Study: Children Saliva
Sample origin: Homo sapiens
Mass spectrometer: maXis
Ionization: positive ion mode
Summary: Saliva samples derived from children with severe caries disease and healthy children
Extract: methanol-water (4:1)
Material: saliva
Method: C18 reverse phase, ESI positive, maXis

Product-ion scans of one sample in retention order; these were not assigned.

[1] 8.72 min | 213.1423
(113.033,691) (124.039,576) (128.040,831) (131.028,773) (153.162,584)
(167.114,576) (177.087,559) (195.176,576) (196.132,839) (213.142,10000)

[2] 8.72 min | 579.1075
(195.005,4639) (225.043,4414) (240.014,5493) (240.980,7388) (254.996,4595)
(474.994,10000) (509.299,4956) (510.305,7476) (563.077,6846) (577.386,6714)

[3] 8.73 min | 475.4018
(81.068,1464) (125.070,1318) (138.008,1522) (171.008,1870) (366.226,1478)
(407.296,1493) (433.304,1696) (473.348,2622) (473.397,1565) (475.402,10000)

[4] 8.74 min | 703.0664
(518.943,3521) (519.940,2595) (534.970,7383) (536.965,4287) (596.978,4768)
(608.994,4709) (677.481,3018) (685.055,10000) (686.057,6943) (687.053,4897)

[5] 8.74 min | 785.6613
(179.002,3477) (194.998,3872) (197.014,2910) (214.984,2871) (229.000,3738)
(281.107,5391) (533.387,8076) (534.386,3245) (783.649,10000) (785.653,3657)

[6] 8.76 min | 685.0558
(135.064,3647) (518.940,3513) (519.943,3423) (534.965,9946) (536.976,3486)
(596.988,6055) (597.984,2000) (598.985,3064) (643.582,1802) (685.064,10000)

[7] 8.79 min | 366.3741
(85.100,1403) (86.057,1367) (111.119,1439) (189.133,1421) (193.205,1313)
(233.219,1241) (320.108,1331) (349.345,1313) (350.348,2195) (366.369,10000)

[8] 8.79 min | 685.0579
(401.985,5205) (535.968,5205) (596.981,5288) (597.951,4519) (597.984,6338)
(643.580,6968) (644.586,5703) (682.144,5015) (682.712,4985) (685.059,10000)

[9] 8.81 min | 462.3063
(100.078,378) (121.110,229) (156.139,10000) (157.144,457) (185.107,200)
(222.093,595) (223.064,345) (296.121,223) (462.306,4695)

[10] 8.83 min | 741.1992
(224.990,7085) (239.006,3733) (239.095,3276) (240.982,4619) (281.055,3096)
(299.060,10000) (359.028,3523) (415.040,3496) (429.091,9429) (503.103,6274)

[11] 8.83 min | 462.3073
(99.081,1121) (113.069,1584) (156.138,10000) (209.033,1360) (240.041,1106)
(252.984,1196) (280.262,1256) (283.035,1166) (307.198,1121) (462.312,4260)

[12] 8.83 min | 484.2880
(101.072,914) (191.180,1047) (221.134,934) (243.073,822) (243.183,750)
(244.084,688) (254.960,667) (297.130,986) (365.120,688) (484.288,10000)

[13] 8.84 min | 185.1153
(85.068,647) (97.099,989) (115.959,1465) (125.097,964) (142.096,891)
(162.988,732) (163.005,659) (185.114,10000)

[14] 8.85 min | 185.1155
(131.960,1748) (143.959,952) (162.992,1126) (163.988,1398) (185.113,10000)

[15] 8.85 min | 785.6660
(179.000,7812) (213.006,5933) (229.000,7026) (281.103,4316) (449.295,2776)
(533.385,7632) (534.387,3169) (768.619,2922) (783.652,10000) (785.663,5073)

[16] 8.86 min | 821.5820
(147.119,1901) (298.972,2690) (299.975,1555) (315.308,1931) (803.570,10000)
(804.571,6978) (805.572,4282) (806.569,1848) (818.535,1622) (819.518,2126)

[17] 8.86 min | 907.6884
(179.003,2218) (307.214,3269) (433.300,8784) (434.297,2615) (475.400,2910)
(601.481,10000) (602.502,2849) (603.483,2771) (745.573,2062) (903.624,3252)

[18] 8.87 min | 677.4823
(239.004,6509) (240.009,2080) (254.999,4878) (255.994,2979) (270.995,2734)
(323.104,1797) (325.117,2183) (341.107,2554) (425.177,2003) (677.484,10000)

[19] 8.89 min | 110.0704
(109.075,4163) (110.070,10000)

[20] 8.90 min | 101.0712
(82.942,1769) (101.072,10000)

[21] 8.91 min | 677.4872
(239.001,7490) (240.997,1495) (255.001,3096) (257.009,1531) (270.990,2581)
(324.099,1600) (339.094,1963) (426.213,1963) (661.444,2137) (677.484,10000)

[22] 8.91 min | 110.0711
(109.071,1626) (110.070,10000) (110.168,411)

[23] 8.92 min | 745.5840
(224.987,6553) (238.969,1812) (239.004,5024) (240.983,2355) (254.999,2252)
(256.979,1652) (309.082,1644) (325.076,2203) (327.089,1497) (745.584,10000)

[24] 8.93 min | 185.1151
(125.071,1232) (139.110,818) (163.991,764) (185.114,10000)

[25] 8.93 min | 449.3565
(99.077,1576) (141.168,1431) (149.026,1978) (150.024,1447) (341.029,1656)
(392.323,1736) (421.273,1543) (447.312,1865) (447.355,2025) (449.361,10000)

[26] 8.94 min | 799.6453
(179.001,6230) (194.996,8652) (228.996,5425) (433.300,5239) (781.649,5073)
(782.633,6006) (783.638,4307) (784.654,5322) (797.638,6377) (799.635,10000)

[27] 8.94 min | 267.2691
(93.071,9757) (109.101,7919) (125.136,10000) (127.110,8318) (154.873,5760)
(169.088,4480) (207.161,6162) (226.257,6642) (249.190,8960) (249.294,3040)

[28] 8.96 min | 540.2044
(116.056,1271) (117.055,398) (172.115,4595) (282.278,3416) (283.283,1161)
(299.306,670) (335.110,430) (537.533,2081) (538.541,1362) (540.206,10000)

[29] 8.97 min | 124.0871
(105.955,327) (124.087,10000)

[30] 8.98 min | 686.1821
(223.064,5161) (225.043,3638) (281.050,4492) (297.082,2830) (299.061,6201)
(355.070,10000) (356.070,3447) (371.102,5835) (372.102,3264) (686.187,7397)

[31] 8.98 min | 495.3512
(120.993,1105) (172.114,502) (181.068,3225) (191.143,969) (237.130,2014)
(238.134,917) (289.183,690) (290.191,574) (309.151,1144) (495.350,10000)

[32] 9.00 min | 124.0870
(105.954,466) (124.087,10000)

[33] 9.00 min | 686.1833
(223.063,5332) (225.044,2793) (281.048,3445) (297.086,2123) (299.062,4463)
(355.071,10000) (356.070,1924) (371.099,7617) (372.103,3574) (686.183,7207)

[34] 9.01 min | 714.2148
(209.045,2998) (225.045,3245) (299.073,2296) (355.073,5864) (359.034,2163)
(430.084,3455) (461.330,3130) (711.594,2600) (711.641,2448) (714.217,10000)

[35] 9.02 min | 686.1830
(223.065,5669) (225.042,3315) (267.000,3069) (281.055,3728) (299.063,5479)
(355.068,10000) (356.075,2971) (371.101,8418) (429.090,2358) (686.179,3843)

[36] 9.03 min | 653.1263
(239.096,3523) (281.049,3235) (299.062,6138) (415.042,6455) (460.953,8022)
(462.949,3948) (637.091,10000) (638.095,6826) (639.087,4692) (653.122,7271)

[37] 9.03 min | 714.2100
(225.037,3726) (299.062,6108) (445.121,6875) (461.322,4138) (630.935,3259)
(711.638,3342) (711.800,3562) (712.178,3945) (712.602,4465) (714.213,10000)

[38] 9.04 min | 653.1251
(239.092,10000) (299.063,6177) (326.968,5669) (415.043,5806) (460.950,8389)
(461.951,6753) (475.003,5571) (549.031,5820) (637.092,9575) (653.124,9644)

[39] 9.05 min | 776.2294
(239.003,9746) (255.002,7349) (425.199,3611) (509.293,7651) (510.293,5962)
(693.997,10000) (757.538,4668) (772.669,6401) (773.533,3816) (776.225,9038)

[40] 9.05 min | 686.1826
(223.063,4382) (281.052,4976) (355.067,10000) (356.069,3862) (371.097,5889)
(372.098,3960) (373.085,3069) (644.603,3811) (683.713,3936) (686.179,5889)

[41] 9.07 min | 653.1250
(147.067,4495) (282.048,3977) (314.921,3718) (369.245,3169) (460.953,10000)
(461.935,3142) (462.952,4495) (549.020,4612) (550.021,4062) (638.094,3257)

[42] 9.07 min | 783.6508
(179.003,3965) (194.999,2671) (197.010,2759) (281.107,3093) (449.290,2400)
(533.390,6919) (534.383,2888) (780.828,2554) (781.626,2690) (783.650,10000)

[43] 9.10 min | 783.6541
(179.001,5195) (194.994,3303) (210.995,2781) (213.005,5088) (229.002,3308)
(281.105,2396) (449.292,2747) (533.385,4561) (781.834,2666) (783.651,10000)

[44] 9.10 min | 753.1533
(239.006,6738) (252.987,3245) (255.002,6929) (281.052,2786) (300.063,2939)
(339.091,5020) (509.292,6680) (734.493,3550) (751.584,2710) (753.154,10000)

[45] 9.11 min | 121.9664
(103.956,947) (104.970,144) (121.966,10000)

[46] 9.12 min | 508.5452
(156.137,147) (182.150,141) (183.219,123) (254.999,413) (271.987,168)
(284.290,368) (312.331,179) (323.097,143) (467.531,216) (508.544,10000)

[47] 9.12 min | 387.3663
(95.083,1727) (99.119,1237) (148.071,2109) (204.763,1836) (213.204,1490)
(219.181,1564) (223.061,1527) (355.089,1273) (385.292,1345) (387.364,10000)

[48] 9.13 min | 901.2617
(114.100,5809) (117.090,8801) (147.122,5809) (207.197,6048) (256.996,6527)
(555.243,5927) (803.565,9220) (896.758,6946) (898.740,10000) (901.248,8801)

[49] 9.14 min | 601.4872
(164.985,1993) (178.998,2837) (180.978,1848) (194.995,2213) (197.010,1958)
(210.990,1148) (213.007,1953) (229.004,2301) (281.110,906) (601.486,10000)

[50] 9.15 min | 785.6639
(179.000,6445) (213.007,6802) (229.003,6665) (297.098,2642) (449.289,2693)
(533.383,9058) (534.396,2744) (767.643,3547) (783.654,10000) (785.658,5923)

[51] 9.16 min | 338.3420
(97.102,460) (123.126,497) (135.119,767) (153.160,613) (179.177,706)
(181.060,786) (184.169,889) (226.218,485) (321.310,730) (338.346,10000)

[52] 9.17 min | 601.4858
(164.987,775) (179.001,1168) (194.994,1395) (197.014,1565) (210.991,775)
(214.985,807) (229.001,1963) (527.367,721) (583.423,1245) (601.487,10000)

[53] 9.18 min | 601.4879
(164.986,706) (179.003,2292) (180.000,883) (194.996,1671) (197.011,844)
(213.008,699) (214.986,840) (229.000,703) (583.430,591) (601.486,10000)

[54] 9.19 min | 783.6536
(179.001,6372) (194.996,7090) (197.009,4441) (213.007,4199) (228.999,5337)
(449.292,3523) (533.390,7573) (780.833,4028) (781.639,3176) (783.660,10000)

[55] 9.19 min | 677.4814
(200.113,1831) (239.002,10000) (252.981,1385) (254.999,4250) (339.097,2007)
(423.184,1497) (507.290,2150) (578.395,1401) (660.654,1370) (677.483,5542)

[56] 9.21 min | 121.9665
(94.066,363) (103.953,1129) (104.957,212) (121.966,10000)

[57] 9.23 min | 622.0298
(121.059,603) (267.946,812) (333.934,705) (353.954,699) (508.551,1093)
(540.003,621) (558.023,914) (559.029,771) (619.606,1022) (622.032,10000)

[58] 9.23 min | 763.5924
(164.984,1188) (239.007,1125) (254.997,1215) (433.305,2542) (434.301,1407)
(601.487,10000) (602.481,2206) (603.490,1515) (745.593,1842) (760.560,1986)

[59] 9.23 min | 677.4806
(239.005,8242) (270.995,6274) (273.181,4241) (296.351,3276) (323.105,3552)
(339.087,3208) (341.100,4312) (423.185,7827) (660.652,3552) (677.473,10000)

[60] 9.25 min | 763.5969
(228.994,1986) (239.000,2727) (240.002,2128) (256.997,2791) (426.200,1986)
(433.297,5093) (601.487,10000) (602.485,5957) (603.486,2144) (760.542,2443)

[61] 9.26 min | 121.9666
(103.955,1223) (121.966,10000)

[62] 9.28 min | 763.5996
(240.008,2800) (433.299,7373) (434.302,3064) (510.292,2810) (511.301,2524)
(601.487,10000) (602.491,5977) (603.486,2472) (745.584,2510) (761.569,2209)

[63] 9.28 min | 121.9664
(103.955,2164) (121.966,10000)

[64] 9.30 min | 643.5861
(121.013,2891) (137.009,1008) (153.000,1043) (171.012,1149) (213.022,920)
(373.292,1070) (391.304,1688) (533.383,1158) (603.493,1008) (643.586,10000)

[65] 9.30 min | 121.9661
(82.935,607) (103.953,932) (104.957,282) (108.943,535) (121.967,10000)

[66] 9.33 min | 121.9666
(103.957,2993) (121.967,10000)

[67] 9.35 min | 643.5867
(98.985,1064) (121.011,1687) (276.236,1348) (306.328,1076) (391.311,3081)
(407.293,895) (436.279,850) (601.477,2966) (628.483,997) (643.590,10000)

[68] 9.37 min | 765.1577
(223.063,3579) (357.069,3469) (372.103,3335) (373.102,4058) (433.302,4922)
(435.306,2686) (601.489,7363) (602.491,3965) (762.189,5620) (765.159,10000)

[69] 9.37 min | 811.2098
(179.002,2781) (229.010,2656) (233.191,2256) (241.104,2180) (363.225,3660)
(434.298,2681) (770.679,2256) (795.625,2908) (808.558,3708) (808.859,10000)

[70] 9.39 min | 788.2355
(179.002,2229) (195.001,1615) (281.106,1847) (533.381,7300) (534.389,2289)
(536.396,1548) (784.665,2079) (785.647,2086) (786.647,1847) (788.228,10000)

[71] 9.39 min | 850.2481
(175.144,837) (239.004,1045) (299.060,793) (345.064,742) (362.930,956)
(591.499,1060) (592.480,882) (808.006,10000) (808.998,1356) (850.245,3232)

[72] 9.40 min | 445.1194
(147.091,2390) (167.039,2390) (208.034,2472) (225.041,3489) (342.017,2856)
(359.032,4670) (360.037,2417) (427.437,2362) (429.094,10000) (445.116,3186)

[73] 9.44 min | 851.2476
(178.997,635) (247.066,656) (341.336,635) (371.099,649) (675.973,981)
(676.991,836) (808.005,10000) (809.021,1342) (848.224,844) (849.185,771)

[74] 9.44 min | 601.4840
(164.983,608) (194.994,1064) (195.992,587) (197.010,1100) (213.003,724)
(228.989,558) (230.005,558) (239.275,854) (331.154,601) (601.484,10000)

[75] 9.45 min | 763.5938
(236.024,2859) (239.002,6021) (339.093,3411) (371.104,2754) (433.295,3303)
(601.492,10000) (602.492,3818) (603.495,3694) (759.544,3340) (760.549,5273)

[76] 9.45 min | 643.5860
(137.012,2135) (154.001,1733) (180.021,1332) (205.186,1493) (267.092,1381)
(359.192,1477) (373.316,1284) (601.478,1862) (641.558,2167) (643.589,10000)

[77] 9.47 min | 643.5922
(371.274,2725) (391.307,5850) (393.293,2625) (394.302,2856) (529.313,2756)
(541.912,3188) (601.489,2925) (625.576,5747) (641.522,2756) (643.597,10000)

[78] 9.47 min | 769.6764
(164.987,1510) (179.002,2996) (197.014,1807) (214.980,1857) (268.091,1486)
(282.108,1472) (339.101,1720) (423.194,1646) (435.279,2191) (769.674,10000)

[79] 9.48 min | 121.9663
(92.934,324) (103.954,1605) (121.965,10000)

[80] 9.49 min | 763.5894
(222.972,3037) (223.063,3286) (225.983,3621) (240.008,4150) (433.296,8354)
(434.300,3008) (601.484,10000) (678.490,3538) (679.464,5068) (761.537,8105)

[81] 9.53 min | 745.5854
(224.988,9126) (226.985,2793) (238.967,2727) (240.978,3438) (255.001,5239)
(309.090,2512) (324.108,2446) (325.081,4993) (509.305,3057) (745.587,10000)

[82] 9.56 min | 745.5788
(224.985,3933) (226.987,2115) (239.004,1758) (240.998,1420) (252.979,1261)
(254.996,1866) (255.999,1569) (677.485,1172) (678.487,1410) (745.580,10000)

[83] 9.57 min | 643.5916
(124.086,2844) (245.226,2747) (391.308,3833) (392.310,1725) (433.338,2045)
(601.471,1790) (625.598,2108) (626.581,1885) (641.646,1725) (643.585,10000)

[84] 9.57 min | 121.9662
(103.955,3560) (121.967,10000)

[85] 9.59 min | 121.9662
(103.954,1157) (121.966,10000)

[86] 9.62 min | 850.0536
(206.156,1545) (219.180,2318) (238.953,1876) (534.119,1523) (554.002,1810)
(563.971,3113) (677.478,1611) (807.874,1832) (807.993,10000) (847.549,1611)

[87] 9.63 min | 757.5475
(239.007,7031) (252.986,1912) (254.998,5049) (339.091,2935) (341.108,2286)
(509.294,6108) (510.299,2235) (677.488,2083) (678.478,2107) (757.544,10000)

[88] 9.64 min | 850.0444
(193.126,2153) (266.067,1509) (320.905,1428) (324.987,1530) (563.964,1570)
(675.974,1710) (808.009,10000) (809.006,2717) (846.614,1610) (850.040,2253)

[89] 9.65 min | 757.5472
(238.966,1992) (239.002,4573) (254.997,4182) (257.007,1520) (323.097,1738)
(423.192,2820) (425.199,2163) (509.298,4751) (677.481,1588) (757.542,10000)

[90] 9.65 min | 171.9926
(148.979,3674) (158.968,5469) (171.995,10000)

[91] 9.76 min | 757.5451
(239.002,5518) (240.008,3840) (241.000,5142) (254.997,4939) (270.994,3120)
(323.096,3740) (425.194,3860) (509.298,7261) (510.306,3101) (757.544,10000)

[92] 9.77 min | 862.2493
(122.035,3230) (254.981,928) (645.379,1547) (763.599,3401) (799.694,1547)
(859.194,1237) (859.235,2406) (859.653,2544) (859.765,1821) (862.256,10000)

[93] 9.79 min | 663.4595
(251.046,2169) (327.071,2681) (383.137,4084) (439.210,2551) (440.216,1322)
(495.264,5420) (496.270,1554) (551.339,2285) (608.389,2019) (663.463,10000)

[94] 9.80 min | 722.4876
(327.075,3220) (383.140,1930) (439.199,5088) (440.204,2280) (495.267,5303)
(551.330,3147) (607.384,2487) (663.447,10000) (664.458,3777) (685.430,1981)

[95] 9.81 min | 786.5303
(122.106,2786) (124.087,10000) (125.086,5625) (179.013,2705) (197.013,2678)
(495.272,6924) (551.331,3315) (608.403,3049) (663.456,7056) (664.456,3740)

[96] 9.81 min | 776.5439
(113.070,3721) (114.093,3462) (383.137,1885) (439.204,2289) (495.271,2625)
(496.268,1875) (551.325,3086) (663.455,10000) (664.451,2461) (776.533,2759)

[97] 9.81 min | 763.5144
(97.075,1227) (98.078,1495) (101.070,10000) (102.075,1199) (102.126,1368)
(179.000,1255) (213.184,1255) (497.277,1213) (510.299,2003) (551.354,1566)

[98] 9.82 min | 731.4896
(327.079,893) (383.148,1737) (439.209,2402) (461.342,942) (495.268,1088)
(608.383,909) (663.460,3589) (664.460,1136) (687.448,1396) (731.489,10000)

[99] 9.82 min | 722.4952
(383.140,3813) (439.204,8174) (495.265,10000) (551.332,8291) (552.334,4385)
(607.390,9258) (608.396,3113) (663.452,8916) (664.455,4768) (665.456,3191)

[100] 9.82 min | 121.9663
(103.956,2695) (121.966,10000)
